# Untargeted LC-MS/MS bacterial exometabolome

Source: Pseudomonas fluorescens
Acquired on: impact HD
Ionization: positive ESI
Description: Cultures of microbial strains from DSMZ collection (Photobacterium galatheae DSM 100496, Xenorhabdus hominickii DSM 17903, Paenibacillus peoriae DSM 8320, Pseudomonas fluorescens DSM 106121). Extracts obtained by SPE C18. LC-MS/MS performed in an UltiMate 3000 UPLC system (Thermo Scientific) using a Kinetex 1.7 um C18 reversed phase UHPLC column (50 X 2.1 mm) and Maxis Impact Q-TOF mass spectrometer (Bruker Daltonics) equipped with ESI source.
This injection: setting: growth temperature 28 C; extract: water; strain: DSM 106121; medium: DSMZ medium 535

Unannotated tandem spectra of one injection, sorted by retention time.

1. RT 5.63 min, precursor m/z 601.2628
mz:105.025 int:321; mz:162.023 int:403; mz:175.002 int:476; mz:197.096 int:293; mz:228.958 int:814; mz:260.931 int:317; mz:303.008 int:293; mz:519.256 int:10000; mz:520.263 int:4170; mz:521.272 int:513; mz:598.397 int:1306

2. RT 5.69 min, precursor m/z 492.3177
mz:104.949 int:1783; mz:162.018 int:718; mz:166.978 int:624; mz:186.968 int:1098; mz:251.026 int:2869; mz:277.132 int:522; mz:307.092 int:6685; mz:308.093 int:929; mz:363.161 int:10000; mz:364.165 int:1519; mz:404.215 int:617; mz:419.199 int:644; mz:419.232 int:1227; mz:490.288 int:590

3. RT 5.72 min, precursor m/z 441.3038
mz:89.012 int:675; mz:123.003 int:1212; mz:132.948 int:851; mz:133.047 int:934; mz:136.036 int:666; mz:146.023 int:2100; mz:159.057 int:1758; mz:169.101 int:1017; mz:184.858 int:925; mz:188.042 int:10000; mz:189.046 int:721; mz:205.072 int:1545

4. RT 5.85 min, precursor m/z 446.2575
mz:136.038 int:553; mz:140.035 int:553; mz:160.985 int:463; mz:184.858 int:1168; mz:299.182 int:477; mz:443.326 int:4692; mz:444.330 int:684; mz:446.256 int:10000

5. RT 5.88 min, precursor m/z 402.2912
mz:104.949 int:535; mz:120.041 int:10000; mz:121.044 int:1306; mz:131.012 int:610; mz:149.022 int:348; mz:166.054 int:3071; mz:167.056 int:373; mz:184.862 int:535; mz:283.247 int:509; mz:399.297 int:726; mz:400.307 int:585

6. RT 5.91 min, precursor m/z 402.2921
mz:104.950 int:652; mz:120.040 int:10000; mz:121.043 int:1131; mz:131.011 int:652; mz:166.055 int:2524; mz:167.055 int:703; mz:172.946 int:479; mz:176.037 int:500; mz:283.243 int:826; mz:323.157 int:573; mz:399.290 int:740

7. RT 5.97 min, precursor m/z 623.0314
mz:228.960 int:675; mz:351.946 int:705; mz:393.961 int:1403; mz:395.955 int:491; mz:413.968 int:799; mz:415.964 int:1043; mz:455.982 int:1160; mz:475.988 int:1176; mz:477.983 int:2303; mz:540.003 int:7461; mz:541.007 int:1008; mz:558.012 int:2179; mz:559.010 int:531; mz:623.032 int:10000

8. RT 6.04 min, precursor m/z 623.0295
mz:228.960 int:1011; mz:290.912 int:572; mz:331.941 int:1340; mz:353.940 int:589; mz:393.960 int:1768; mz:413.970 int:940; mz:415.963 int:1129; mz:455.984 int:1320; mz:475.987 int:1911; mz:477.982 int:3724; mz:540.002 int:9408; mz:541.010 int:780; mz:558.014 int:3421; mz:623.032 int:10000

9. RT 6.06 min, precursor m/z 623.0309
mz:228.960 int:834; mz:331.942 int:519; mz:351.951 int:673; mz:393.960 int:1757; mz:413.969 int:1398; mz:415.960 int:695; mz:455.980 int:1831; mz:460.276 int:472; mz:475.987 int:1289; mz:477.986 int:2596; mz:540.003 int:7709; mz:541.009 int:876; mz:558.014 int:2828; mz:623.032 int:10000

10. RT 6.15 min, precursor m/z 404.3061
mz:103.010 int:745; mz:104.950 int:966; mz:120.041 int:10000; mz:121.044 int:1560; mz:148.029 int:594; mz:162.019 int:830; mz:166.054 int:3486; mz:167.054 int:480; mz:182.869 int:645; mz:184.861 int:945; mz:186.962 int:751; mz:202.878 int:487

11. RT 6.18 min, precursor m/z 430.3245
mz:103.011 int:249; mz:104.949 int:1115; mz:120.041 int:10000; mz:121.045 int:921; mz:131.012 int:385; mz:149.024 int:279; mz:166.055 int:3782; mz:167.058 int:457; mz:184.863 int:277; mz:186.966 int:421

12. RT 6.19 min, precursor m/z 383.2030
mz:104.948 int:771; mz:123.002 int:468; mz:175.005 int:307; mz:176.033 int:385; mz:182.868 int:349; mz:184.859 int:1775; mz:243.076 int:454; mz:301.195 int:10000; mz:302.200 int:1207; mz:381.169 int:408; mz:381.223 int:390

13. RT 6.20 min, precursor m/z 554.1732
mz:184.861 int:1993; mz:223.039 int:10000; mz:224.041 int:1772; mz:225.019 int:4893; mz:284.990 int:5962; mz:299.044 int:7246; mz:300.046 int:2627; mz:301.042 int:1714; mz:301.193 int:6118; mz:355.056 int:7739; mz:356.056 int:2876; mz:357.055 int:2347; mz:474.290 int:8628; mz:475.292 int:1975

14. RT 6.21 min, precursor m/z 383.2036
mz:104.949 int:946; mz:134.967 int:511; mz:160.985 int:522; mz:162.018 int:360; mz:184.860 int:2231; mz:237.085 int:559; mz:301.194 int:10000; mz:302.196 int:2183

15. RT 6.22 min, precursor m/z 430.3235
mz:95.041 int:362; mz:103.010 int:489; mz:104.949 int:2031; mz:120.041 int:10000; mz:121.044 int:820; mz:164.888 int:336; mz:166.055 int:3550; mz:184.857 int:1553; mz:186.968 int:2954; mz:231.033 int:407; mz:268.980 int:591

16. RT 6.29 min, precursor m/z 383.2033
mz:104.948 int:2325; mz:162.020 int:994; mz:184.859 int:3633; mz:294.266 int:548; mz:299.111 int:548; mz:301.195 int:10000; mz:302.194 int:556; mz:327.210 int:517; mz:347.178 int:540; mz:381.182 int:634

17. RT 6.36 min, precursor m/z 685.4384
mz:120.926 int:811; mz:163.978 int:457; mz:184.860 int:880; mz:228.960 int:695; mz:239.209 int:428; mz:268.979 int:428; mz:346.779 int:950; mz:424.791 int:405; mz:519.261 int:2512; mz:520.259 int:671; mz:523.471 int:660; mz:545.453 int:556; mz:549.484 int:1876; mz:685.441 int:10000

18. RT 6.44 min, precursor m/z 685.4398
mz:120.925 int:428; mz:163.974 int:284; mz:184.859 int:1157; mz:242.825 int:457; mz:244.822 int:354; mz:284.800 int:276; mz:315.005 int:284; mz:346.776 int:486; mz:519.258 int:2405; mz:520.260 int:754; mz:549.487 int:745; mz:553.349 int:371; mz:685.437 int:10000

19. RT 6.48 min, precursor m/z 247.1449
mz:83.011 int:735; mz:107.017 int:1136; mz:124.047 int:10000; mz:125.052 int:486; mz:148.052 int:2722; mz:165.084 int:564; mz:184.860 int:707

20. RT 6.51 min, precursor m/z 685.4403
mz:107.926 int:202; mz:176.038 int:328; mz:184.861 int:818; mz:197.047 int:202; mz:239.219 int:262; mz:284.795 int:349; mz:346.775 int:403; mz:519.258 int:1426; mz:520.267 int:959; mz:521.264 int:245; mz:549.482 int:709; mz:553.331 int:225; mz:683.429 int:331; mz:685.440 int:10000

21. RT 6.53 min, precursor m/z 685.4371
mz:163.975 int:204; mz:181.051 int:139; mz:184.858 int:580; mz:284.801 int:189; mz:346.776 int:204; mz:394.884 int:149; mz:446.703 int:202; mz:519.254 int:1076; mz:520.272 int:403; mz:545.450 int:155; mz:549.482 int:331; mz:553.330 int:155; mz:685.437 int:10000

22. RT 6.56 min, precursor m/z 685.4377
mz:104.947 int:241; mz:183.031 int:159; mz:184.859 int:334; mz:266.874 int:138; mz:268.979 int:196; mz:284.796 int:299; mz:346.783 int:190; mz:519.261 int:847; mz:520.263 int:340; mz:549.487 int:379; mz:685.437 int:10000

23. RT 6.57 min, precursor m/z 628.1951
mz:184.860 int:1537; mz:223.040 int:5879; mz:225.019 int:2275; mz:284.993 int:3835; mz:299.046 int:5649; mz:300.047 int:2142; mz:346.772 int:1266; mz:355.058 int:10000; mz:356.058 int:3474; mz:357.059 int:1870; mz:359.016 int:2430; mz:371.088 int:1809; mz:373.087 int:1310; mz:429.081 int:1082

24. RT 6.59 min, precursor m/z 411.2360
mz:104.950 int:1486; mz:123.003 int:629; mz:144.988 int:301; mz:179.079 int:362; mz:184.861 int:1266; mz:186.968 int:392; mz:223.070 int:585; mz:224.854 int:323; mz:245.059 int:422; mz:263.138 int:439; mz:329.228 int:10000; mz:330.234 int:1661; mz:409.175 int:336; mz:409.251 int:297

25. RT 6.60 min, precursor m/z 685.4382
mz:120.926 int:115; mz:123.000 int:118; mz:163.979 int:262; mz:184.860 int:484; mz:284.796 int:133; mz:346.775 int:144; mz:519.255 int:726; mz:520.263 int:392; mz:545.451 int:141; mz:549.478 int:400; mz:643.437 int:133; mz:683.463 int:121; mz:683.516 int:116; mz:685.438 int:10000

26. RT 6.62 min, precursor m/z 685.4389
mz:163.972 int:150; mz:184.860 int:514; mz:284.796 int:143; mz:337.092 int:168; mz:519.255 int:1307; mz:520.254 int:426; mz:521.265 int:130; mz:549.491 int:377; mz:553.331 int:152; mz:609.405 int:152; mz:620.405 int:130; mz:685.438 int:10000

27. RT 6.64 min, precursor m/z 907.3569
mz:124.052 int:1553; mz:184.862 int:482; mz:247.145 int:1107; mz:257.063 int:532; mz:284.794 int:748; mz:404.745 int:475; mz:546.631 int:963; mz:763.484 int:503; mz:767.478 int:662; mz:887.357 int:525; mz:907.359 int:10000

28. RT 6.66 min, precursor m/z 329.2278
mz:80.900 int:861; mz:104.947 int:1211; mz:132.950 int:548; mz:183.034 int:701; mz:184.859 int:10000; mz:185.858 int:1561; mz:186.192 int:503; mz:186.864 int:571; mz:245.088 int:541; mz:327.372 int:1987; mz:329.229 int:845

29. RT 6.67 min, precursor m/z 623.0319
mz:184.860 int:2320; mz:331.947 int:646; mz:351.942 int:522; mz:393.958 int:1514; mz:413.968 int:996; mz:415.962 int:972; mz:455.981 int:1128; mz:475.987 int:2137; mz:477.986 int:2797; mz:540.004 int:10000; mz:541.005 int:1535; mz:558.010 int:3854; mz:620.418 int:590; mz:623.031 int:8864

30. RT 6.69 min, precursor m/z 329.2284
mz:80.900 int:1049; mz:104.949 int:781; mz:132.951 int:478; mz:149.025 int:1085; mz:183.042 int:492; mz:184.860 int:10000; mz:185.858 int:738; mz:186.190 int:478; mz:202.869 int:514; mz:289.138 int:659; mz:326.362 int:644; mz:327.367 int:659
